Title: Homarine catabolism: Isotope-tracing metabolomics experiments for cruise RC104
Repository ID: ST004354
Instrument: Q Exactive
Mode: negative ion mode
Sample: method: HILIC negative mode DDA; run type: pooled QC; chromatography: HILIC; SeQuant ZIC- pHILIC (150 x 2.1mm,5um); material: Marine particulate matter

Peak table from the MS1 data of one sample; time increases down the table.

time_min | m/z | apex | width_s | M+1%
19.02 | 149.0346 | 1.4e4 | 34 | -
19.02 | 141.0659 | 1.3e4 | 8 | -
19.02 | 180.0770 | 1.3e4 | 43 | -
19.05 | 253.9241 | 1.9e4 | 13 | -
19.05 | 249.9659 | 1.5e4 | 22 | -
19.05 | 228.9332 | 1.3e4 | 34 | -
19.06 | 96.0441 | 1.5e4 | 9 | -
19.09 | 75.0074 | 5.8e4 | 39 | -
19.09 | 212.0170 | 3.6e4 | 59 | -
19.11 | 212.2383 | 1.7e4 | 10 | -
19.11 | 157.0107 | 1.5e4 | 25 | -
19.11 | 276.9420 | 1.5e4 | 9 | -
19.11 | 159.0302 | 1.3e4 | 26 | -
19.11 | 203.0570 | 1.2e4 | 15 | -
19.13 | 61.0361 | 4.1e4 | 21 | -
19.13 | 255.9229 | 2.9e4 | 10 | -
19.13 | 61.0255 | 2.0e4 | 31 | -
19.13 | 228.0884 | 1.8e4 | 74 | -
19.13 | 146.0542 | 1.5e4 | 41 | -
19.13 | 316.9012 | 1.5e4 | 18 | -
19.13 | 254.9127 | 1.4e4 | 6 | -
19.15 | 61.0168 | 9.3e4 | 8 | -
19.15 | 90.0084 | 5.0e4 | 44 | -
19.15 | 211.9118 | 4.0e4 | 12 | -
19.15 | 102.9874 | 2.1e4 | 14 | -
19.15 | 262.4135 | 1.8e4 | 19 | -
19.15 | 166.9514 | 1.8e4 | 36 | -
19.15 | 264.9104 | 1.4e4 | 12 | -
19.15 | 348.8805 | 1.3e4 | 9 | -
19.17 | 121.0283 | 3.3e4 | 22 | -
19.17 | 274.9446 | 2.3e4 | 56 | -
19.17 | 203.9283 | 1.5e4 | 14 | -
19.20 | 61.1148 | 6.3e4 | 4 | -
19.20 | 254.9229 | 1.3e4 | 10 | -
19.22 | 204.0883 | 1.3e4 | 24 | -
19.24 | 146.0964 | 1.6e4 | 79 | -
19.24 | 199.9564 | 1.3e4 | 21 | -
19.24 | 347.8816 | 1.2e4 | 15 | -
19.28 | 61.1149 | 9.1e4 | 5 | -
19.28 | 211.2790 | 4.7e4 | 17 | -
19.30 | 210.0778 | 1.6e4 | 49 | -
19.30 | 274.9216 | 1.3e4 | 7 | -
19.32 | 61.1150 | 7.6e4 | 8 | -
19.35 | 212.1324 | 3.5e4 | 37 | -
19.35 | 208.9492 | 2.5e4 | 13 | -
19.35 | 244.9250 | 1.9e4 | 47 | -
19.35 | 183.0667 | 1.6e4 | 17 | -
19.37 | 184.0621 | 2.3e4 | 29 | -
19.37 | 251.4223 | 1.9e4 | 40 | -
19.37 | 121.0588 | 1.5e4 | 12 | -
19.37 | 256.4229 | 1.4e4 | 20 | -
19.39 | 221.4443 | 1.5e4 | 22 | -
19.39 | 271.9004 | 1.5e4 | 34 | -
19.39 | 221.9431 | 1.3e4 | 18 | -
19.41 | 179.0566 | 2.3e4 | 25 | -
19.41 | 116.9583 | 2.0e4 | 52 | -
19.41 | 195.9467 | 1.7e4 | 13 | -
19.41 | 131.0814 | 1.4e4 | 45 | -
19.43 | 212.2363 | 4.2e4 | 9 | -
19.43 | 61.0362 | 3.2e4 | 12 | -
19.45 | 274.9091 | 2.0e4 | 27 | -
19.47 | 117.0908 | 1.7e4 | 12 | -
19.49 | 208.9491 | 3.4e4 | 9 | -
19.49 | 167.0565 | 1.6e4 | 16 | -
19.49 | 98.9546 | 1.5e4 | 19 | -
19.52 | 80.0104 | 2.5e4 | 28 | -
19.54 | 136.9389 | 3.1e4 | 13 | -
19.54 | 264.4122 | 1.8e4 | 23 | -
19.54 | 340.9161 | 1.7e4 | 23 | -
19.54 | 310.8975 | 1.7e4 | 34 | -
19.54 | 249.9659 | 1.3e4 | 26 | -
19.54 | 232.9644 | 1.3e4 | 52 | -
19.54 | 212.8763 | 1.3e4 | 9 | -
19.56 | 61.1150 | 7.8e4 | 9 | -
19.56 | 173.1035 | 6.7e4 | 36 | -
19.56 | 76.9867 | 4.8e4 | 9 | -
19.56 | 69.0081 | 4.3e4 | 17 | -
19.56 | 121.0283 | 3.1e4 | 10 | -
19.56 | 208.4486 | 1.9e4 | 42 | -
19.56 | 311.8966 | 1.7e4 | 8 | -
19.56 | 215.0821 | 1.6e4 | 63 | -
19.56 | 84.0442 | 1.4e4 | 17 | -
19.56 | 106.0479 | 1.3e4 | 19 | -
19.56 | 165.0184 | 1.3e4 | 22 | -
19.58 | 114.9850 | 1.8e4 | 7 | -
19.58 | 228.0695 | 1.8e4 | 108 | -
19.58 | 258.9108 | 1.7e4 | 17 | -
19.61 | 61.0169 | 8.6e4 | 9 | -
19.61 | 208.9490 | 2.8e4 | 6 | -
19.61 | 157.0108 | 1.7e4 | 15 | -
19.61 | 212.0255 | 1.5e4 | 90 | -
19.61 | 262.9013 | 1.5e4 | 15 | -
19.63 | 61.0008 | 8.8e4 | 6 | -
19.63 | 212.1329 | 2.2e4 | 6 | -
19.63 | 83.0318 | 1.7e4 | 10 | -
19.64 | 233.9338 | 1.5e4 | 31 | -
19.64 | 262.4137 | 1.3e4 | 14 | -
19.66 | 261.9130 | 2.2e4 | 31 | -
19.66 | 61.0032 | 1.9e4 | 77 | -
19.69 | 158.0714 | 1.7e4 | 40 | -
19.69 | 149.0346 | 1.4e4 | 17 | -
19.71 | 208.9491 | 2.4e4 | 7 | -
19.71 | 115.0136 | 1.7e4 | 14 | -
19.71 | 254.9228 | 1.6e4 | 13 | -
19.71 | 156.0404 | 1.3e4 | 11 | -
19.73 | 61.1151 | 7.3e4 | 11 | -
19.73 | 211.2786 | 3.9e4 | 15 | -
19.73 | 121.0282 | 3.1e4 | 11 | -
19.76 | 123.0300 | 1.5e4 | 7 | -
19.76 | 206.1623 | 1.4e4 | 13 | -
19.76 | 182.0563 | 1.3e4 | 13 | -
19.76 | 167.0566 | 1.2e4 | 10 | -
19.78 | 158.0350 | 2.1e4 | 8 | -
19.78 | 143.0352 | 1.8e4 | 32 | -
19.78 | 149.0539 | 1.8e4 | 20 | -
19.78 | 293.1758 | 1.7e4 | 13 | -
19.78 | 199.9376 | 1.7e4 | 17 | -
19.78 | 115.0289 | 1.6e4 | 43 | -
19.78 | 264.9104 | 1.6e4 | 17 | -
19.78 | 96.9835 | 1.5e4 | 5 | -
19.78 | 169.0510 | 1.3e4 | 22 | -
19.78 | 61.0265 | 1.3e4 | 14 | -
19.78 | 131.0432 | 1.3e4 | 9 | -
19.80 | 193.9724 | 2.6e4 | 173 | -
19.80 | 157.0109 | 1.5e4 | 13 | -
19.82 | 159.0302 | 1.6e4 | 15 | -
19.82 | 200.9530 | 1.5e4 | 10 | -
19.87 | 208.9491 | 3.7e4 | 10 | -
19.87 | 98.9477 | 1.8e4 | 34 | -
19.88 | 253.9239 | 2.6e4 | 6 | -
19.88 | 180.0769 | 1.7e4 | 21 | -
19.88 | 255.9228 | 1.6e4 | 36 | -
19.88 | 118.0034 | 1.6e4 | 161 | -
19.91 | 61.0362 | 4.0e4 | 10 | -
19.91 | 230.1043 | 1.7e4 | 9 | -
19.91 | 79.0288 | 1.5e4 | 32 | -
19.93 | 75.0074 | 6.5e4 | 74 | -
19.93 | 128.0341 | 2.0e4 | 28 | -
19.93 | 122.0235 | 1.5e4 | 26 | -
19.93 | 296.8977 | 1.3e4 | 8 | -
19.93 | 106.0479 | 1.3e4 | 12 | -
19.95 | 61.0167 | 9.1e4 | 8 | -
19.95 | 250.9218 | 1.6e4 | 25 | -
19.95 | 123.0300 | 1.6e4 | 27 | -
19.95 | 245.9238 | 1.5e4 | 12 | -
19.97 | 208.9492 | 3.2e4 | 12 | -
19.97 | 121.0282 | 2.8e4 | 10 | -
19.97 | 256.2359 | 1.7e4 | 27 | -
19.97 | 160.9533 | 1.4e4 | 139 | -
19.97 | 318.8859 | 1.4e4 | 17 | -
19.97 | 356.8938 | 1.3e4 | 10 | -
19.99 | 311.8966 | 1.7e4 | 26 | -
19.99 | 117.0908 | 1.4e4 | 32 | -
19.99 | 61.0255 | 1.2e4 | 8 | -
20.01 | 141.0003 | 6.8e4 | 105 | -
20.01 | 133.0315 | 2.5e4 | 67 | -
20.01 | 93.0445 | 1.9e4 | 32 | -
20.01 | 200.0570 | 1.8e4 | 35 | -
20.01 | 176.0569 | 1.8e4 | 14 | -
20.01 | 129.0294 | 1.7e4 | 67 | -
20.01 | 155.0451 | 1.6e4 | 5 | -
20.01 | 168.0768 | 1.5e4 | 6 | -
20.01 | 103.9976 | 1.3e4 | 35 | -
20.01 | 114.0548 | 1.2e4 | 17 | -
20.04 | 61.0168 | 6.5e4 | 6 | -
20.04 | 212.8744 | 5.0e4 | 21 | -
20.04 | 250.9627 | 2.0e4 | 43 | -
20.06 | 211.2788 | 5.0e4 | 15 | -
20.06 | 76.0027 | 3.3e4 | 22 | -
20.06 | 132.0191 | 1.8e4 | 21 | -
20.06 | 124.0140 | 1.7e4 | 6 | -
20.08 | 117.0194 | 3.6e4 | 18 | -
20.08 | 107.0367 | 2.2e4 | 42 | -
20.08 | 142.0399 | 1.8e4 | 40 | -
20.08 | 149.0539 | 1.6e4 | 14 | -
20.08 | 199.0620 | 1.3e4 | 9 | -
20.08 | 340.9160 | 1.3e4 | 19 | -
20.08 | 272.4009 | 1.3e4 | 13 | -
20.10 | 151.0614 | 2.4e4 | 21 | -
20.10 | 230.9542 | 1.6e4 | 47 | -
20.10 | 149.0345 | 1.4e4 | 22 | -
20.12 | 180.9572 | 6.7e4 | 5 | -
20.12 | 136.9389 | 5.9e4 | 5 | -
20.12 | 212.1328 | 2.7e4 | 18 | -
20.12 | 158.0350 | 2.0e4 | 20 | -
20.12 | 158.9553 | 2.0e4 | 39 | -
20.12 | 118.0035 | 1.4e4 | 15 | -
20.12 | 73.0156 | 1.3e4 | 30 | -
20.14 | 61.1150 | 8.0e4 | 9 | -
20.14 | 108.0320 | 1.7e4 | 10 | -
20.14 | 114.9850 | 1.5e4 | 28 | -
20.17 | 61.0167 | 9.5e4 | 9 | -
20.17 | 115.0289 | 1.6e4 | 11 | -
20.17 | 312.3969 | 1.4e4 | 21 | -
20.21 | 174.0776 | 2.4e4 | 17 | -
20.21 | 159.0303 | 2.3e4 | 18 | -
20.21 | 180.0769 | 2.3e4 | 18 | -
20.21 | 143.0352 | 2.1e4 | 38 | -
20.21 | 200.0570 | 2.0e4 | 11 | -
20.21 | 172.0507 | 2.0e4 | 20 | -
20.21 | 158.0714 | 1.9e4 | 63 | -
20.21 | 196.0622 | 1.8e4 | 13 | -
20.21 | 164.0649 | 1.8e4 | 11 | -
20.21 | 169.0510 | 1.7e4 | 19 | -
20.21 | 207.0883 | 1.7e4 | 8 | -
20.21 | 164.0568 | 1.7e4 | 23 | -
20.21 | 203.0569 | 1.7e4 | 36 | -
20.21 | 155.0452 | 1.6e4 | 10 | -
20.21 | 125.0708 | 1.6e4 | 55 | -
20.21 | 217.0724 | 1.4e4 | 23 | -
20.21 | 229.0838 | 1.4e4 | 21 | -
20.23 | 82.0479 | 1.3e4 | 14 | -
20.25 | 61.0169 | 4.3e4 | 16 | -
20.25 | 208.9491 | 3.3e4 | 14 | -
20.25 | 211.7864 | 1.4e4 | 12 | -
20.25 | 212.0254 | 1.4e4 | 89 | -
20.25 | 232.9644 | 1.4e4 | 9 | -
20.25 | 212.3615 | 1.4e4 | 11 | -
20.27 | 61.1150 | 8.3e4 | 26 | -
20.27 | 264.9104 | 1.9e4 | 56 | -
20.27 | 61.0034 | 1.7e4 | 51 | -
20.30 | 66.0084 | 9.5e4 | 8 | -
20.30 | 94.0034 | 5.5e4 | 6 | -
20.30 | 84.0271 | 2.7e4 | 11 | -
20.30 | 204.0883 | 1.9e4 | 15 | -
20.30 | 115.0136 | 1.9e4 | 32 | -
20.30 | 72.9918 | 1.7e4 | 7 | -
20.30 | 251.4222 | 1.6e4 | 22 | -
20.30 | 72.0078 | 1.6e4 | 23 | -
20.30 | 156.9384 | 1.5e4 | 24 | -
20.30 | 117.0908 | 1.4e4 | 9 | -
20.30 | 251.9208 | 1.3e4 | 21 | -
20.30 | 256.2360 | 1.3e4 | 29 | -
20.32 | 97.0030 | 1.8e4 | 20 | -
20.32 | 210.0777 | 1.7e4 | 22 | -
20.32 | 177.0409 | 1.6e4 | 5 | -
20.32 | 85.0030 | 1.4e4 | 19 | -
20.32 | 296.8975 | 1.3e4 | 19 | -
20.32 | 136.0141 | 1.3e4 | 15 | -
20.34 | 272.9241 | 3.6e4 | 82 | -
20.34 | 88.0027 | 1.3e4 | 69 | -
20.36 | 61.0168 | 4.4e4 | 8 | -
20.36 | 121.0282 | 3.6e4 | 21 | -
20.38 | 211.2791 | 3.9e4 | 12 | -
20.38 | 146.0236 | 2.7e4 | 22 | -
20.38 | 244.9249 | 1.5e4 | 8 | -
20.38 | 115.0289 | 1.4e4 | 7 | -
20.38 | 290.9222 | 1.3e4 | 21 | -
20.38 | 203.9283 | 1.2e4 | 13 | -
20.40 | 255.9227 | 2.8e4 | 6 | -
20.40 | 215.9930 | 1.9e4 | 26 | -
20.40 | 233.9339 | 1.5e4 | 36 | -
20.40 | 266.9201 | 1.4e4 | 10 | -
20.42 | 61.0257 | 2.0e4 | 26 | -
20.44 | 61.0361 | 4.3e4 | 10 | -
20.44 | 311.3978 | 1.6e4 | 30 | -
20.47 | 118.0034 | 1.8e4 | 25 | -
20.47 | 206.1623 | 1.5e4 | 12 | -
20.49 | 194.9692 | 2.1e4 | 61 | -
20.49 | 254.9125 | 1.7e4 | 14 | -
20.49 | 271.9006 | 1.6e4 | 11 | -
20.51 | 61.0167 | 5.1e4 | 9 | -
20.51 | 243.4334 | 1.7e4 | 16 | -
20.51 | 200.9530 | 1.6e4 | 22 | -
20.51 | 92.9660 | 1.5e4 | 53 | -
20.51 | 184.0066 | 1.5e4 | 18 | -
20.51 | 157.0102 | 1.4e4 | 9 | -
20.54 | 141.0003 | 5.9e4 | 53 | -
20.54 | 166.9514 | 1.7e4 | 12 | -
20.56 | 138.9133 | 2.2e4 | 61 | -
20.56 | 235.1209 | 1.5e4 | 46 | -
20.56 | 124.0585 | 1.5e4 | 38 | -
20.56 | 164.0649 | 1.4e4 | 20 | -
20.58 | 348.3819 | 1.5e4 | 9 | -
20.58 | 232.9643 | 1.5e4 | 16 | -
20.60 | 208.9491 | 3.5e4 | 9 | -
20.60 | 158.0462 | 3.1e4 | 5 | -
20.60 | 210.0778 | 2.0e4 | 14 | -
20.60 | 149.0539 | 1.7e4 | 29 | -
20.60 | 97.0030 | 1.5e4 | 12 | -
20.60 | 244.9249 | 1.4e4 | 10 | -
20.60 | 61.0025 | 1.3e4 | 29 | -
20.60 | 185.0461 | 1.3e4 | 36 | -
20.60 | 92.0128 | 1.3e4 | 8 | -
20.60 | 207.0882 | 1.3e4 | 12 | -
20.60 | 196.0621 | 1.3e4 | 16 | -
20.60 | 108.0443 | 1.3e4 | 35 | -
20.60 | 226.0728 | 1.3e4 | 9 | -
20.60 | 135.0382 | 1.2e4 | 13 | -
20.62 | 212.0168 | 3.4e4 | 25 | -
20.62 | 185.0825 | 2.7e4 | 13 | -
20.62 | 107.0367 | 2.3e4 | 22 | -
20.62 | 217.0724 | 1.8e4 | 15 | -
20.62 | 296.8974 | 1.7e4 | 10 | -
20.62 | 132.0384 | 1.3e4 | 12 | -
20.62 | 164.0568 | 1.3e4 | 39 | -
20.64 | 316.9011 | 2.3e4 | 57 | -
20.64 | 251.4224 | 1.4e4 | 16 | -
20.66 | 227.0572 | 1.2e4 | 8 | -
20.68 | 61.0167 | 5.7e4 | 7 | -
20.68 | 311.8965 | 1.9e4 | 27 | -
20.68 | 96.0441 | 1.6e4 | 58 | -
20.68 | 73.0156 | 1.3e4 | 11 | -
20.71 | 253.9240 | 2.0e4 | 33 | -
20.71 | 254.4244 | 1.6e4 | 7 | -
20.73 | 61.0168 | 8.7e4 | 11 | -
20.73 | 208.9492 | 3.0e4 | 9 | -
20.73 | 212.1325 | 2.7e4 | 5 | -
20.73 | 211.9116 | 2.2e4 | 16 | -
20.73 | 318.8862 | 1.9e4 | 19 | -
20.73 | 199.1696 | 1.4e4 | 21 | -
20.75 | 61.1149 | 9.8e4 | 8 | -
20.75 | 61.0197 | 2.1e4 | 31 | -
20.75 | 85.0394 | 2.1e4 | 40 | -
20.75 | 123.0300 | 1.8e4 | 27 | -
20.75 | 147.0553 | 1.8e4 | 47 | -
20.75 | 123.0381 | 1.2e4 | 15 | -
20.77 | 61.9980 | 2.8e4 | 24 | -
20.77 | 200.0570 | 2.0e4 | 5 | -
20.77 | 159.0303 | 1.7e4 | 8 | -
20.77 | 135.0382 | 1.5e4 | 13 | -
20.77 | 168.0405 | 1.5e4 | 15 | -
20.77 | 172.9694 | 1.4e4 | 14 | -
20.79 | 95.0601 | 2.2e4 | 64 | -
20.79 | 215.9931 | 2.0e4 | 33 | -
20.79 | 119.0350 | 2.0e4 | 14 | -
20.79 | 225.0887 | 2.0e4 | 75 | -
20.79 | 245.9133 | 1.9e4 | 13 | -
20.79 | 242.9326 | 1.4e4 | 23 | -
20.79 | 97.0030 | 1.3e4 | 12 | -
20.79 | 117.0908 | 1.2e4 | 19 | -
20.82 | 261.9129 | 2.6e4 | 43 | -
20.82 | 250.9628 | 2.1e4 | 13 | -
20.82 | 255.9227 | 1.9e4 | 23 | -
20.82 | 229.0840 | 1.3e4 | 15 | -
20.83 | 208.9492 | 3.6e4 | 39 | -
20.83 | 254.9228 | 1.2e4 | 32 | -
20.85 | 212.0182 | 3.3e4 | 17 | -
20.85 | 61.0256 | 2.4e4 | 18 | -
20.85 | 156.9385 | 2.0e4 | 27 | -
20.85 | 160.9533 | 1.8e4 | 40 | -
20.88 | 190.0615 | 1.7e4 | 13 | -
20.88 | 125.0708 | 1.6e4 | 16 | -
20.88 | 71.0125 | 1.3e4 | 17 | -
20.90 | 242.9214 | 1.3e4 | 11 | -
20.92 | 61.1150 | 6.8e4 | 9 | -
20.92 | 211.2792 | 4.2e4 | 10 | -
20.92 | 136.9388 | 2.7e4 | 9 | -
20.92 | 241.9228 | 2.6e4 | 36 | -
20.92 | 195.9467 | 1.6e4 | 21 | -
20.97 | 118.0034 | 1.5e4 | 14 | -
20.97 | 276.9420 | 1.4e4 | 34 | -
20.99 | 150.9584 | 4.4e4 | 330 | -
20.99 | 121.0283 | 2.8e4 | 17 | -
20.99 | 132.0385 | 1.5e4 | 27 | -
20.99 | 203.9282 | 1.5e4 | 12 | -
20.99 | 184.0066 | 1.4e4 | 14 | -
21.01 | 311.3980 | 2.3e4 | 25 | -
21.01 | 312.3969 | 1.7e4 | 14 | -
21.01 | 164.0649 | 1.5e4 | 13 | -
21.01 | 148.0618 | 1.4e4 | 8 | -
21.03 | 61.0171 | 5.0e4 | 6 | -
21.03 | 143.0352 | 1.9e4 | 25 | -
21.03 | 255.0998 | 1.4e4 | 14 | -
21.03 | 199.0619 | 1.4e4 | 37 | -
21.07 | 211.2789 | 5.4e4 | 7 | -
21.07 | 212.8743 | 5.3e4 | 7 | -
21.07 | 84.0441 | 1.9e4 | 54 | -
21.07 | 245.4254 | 1.6e4 | 12 | -
21.07 | 121.0588 | 1.4e4 | 13 | -
21.09 | 121.0282 | 3.5e4 | 17 | -
21.09 | 187.9581 | 1.9e4 | 21 | -
21.09 | 200.0570 | 1.8e4 | 14 | -
21.09 | 262.9120 | 1.3e4 | 17 | -
21.11 | 135.0301 | 4.1e4 | 26 | -
21.11 | 212.1326 | 3.0e4 | 46 | -
21.11 | 250.9219 | 2.6e4 | 20 | -
21.11 | 190.0614 | 2.2e4 | 62 | -
21.11 | 112.9980 | 1.4e4 | 16 | -
21.11 | 167.0565 | 1.4e4 | 23 | -
21.11 | 348.8809 | 1.2e4 | 9 | -
21.16 | 147.0553 | 1.7e4 | 36 | -
21.16 | 172.0508 | 1.6e4 | 13 | -
21.16 | 221.9429 | 1.5e4 | 13 | -
21.18 | 290.9220 | 1.5e4 | 20 | -
21.18 | 296.8975 | 1.5e4 | 31 | -
21.20 | 220.9440 | 2.1e4 | 17 | -
21.20 | 146.0461 | 1.3e4 | 16 | -
21.22 | 171.1382 | 2.1e4 | 10 | -
21.22 | 249.9658 | 2.0e4 | 14 | -
21.22 | 114.9850 | 1.8e4 | 31 | -
21.24 | 61.0171 | 6.4e4 | 4 | -
21.24 | 211.9117 | 3.4e4 | 13 | -
21.24 | 106.0476 | 1.4e4 | 9 | -
21.26 | 61.0363 | 3.1e4 | 17 | -
21.26 | 310.8974 | 2.3e4 | 22 | -
21.26 | 232.9238 | 1.3e4 | 14 | -
21.29 | 212.0549 | 7.7e4 | 17 | -
21.29 | 129.0909 | 3.1e4 | 78 | -
21.29 | 256.2360 | 1.5e4 | 42 | -
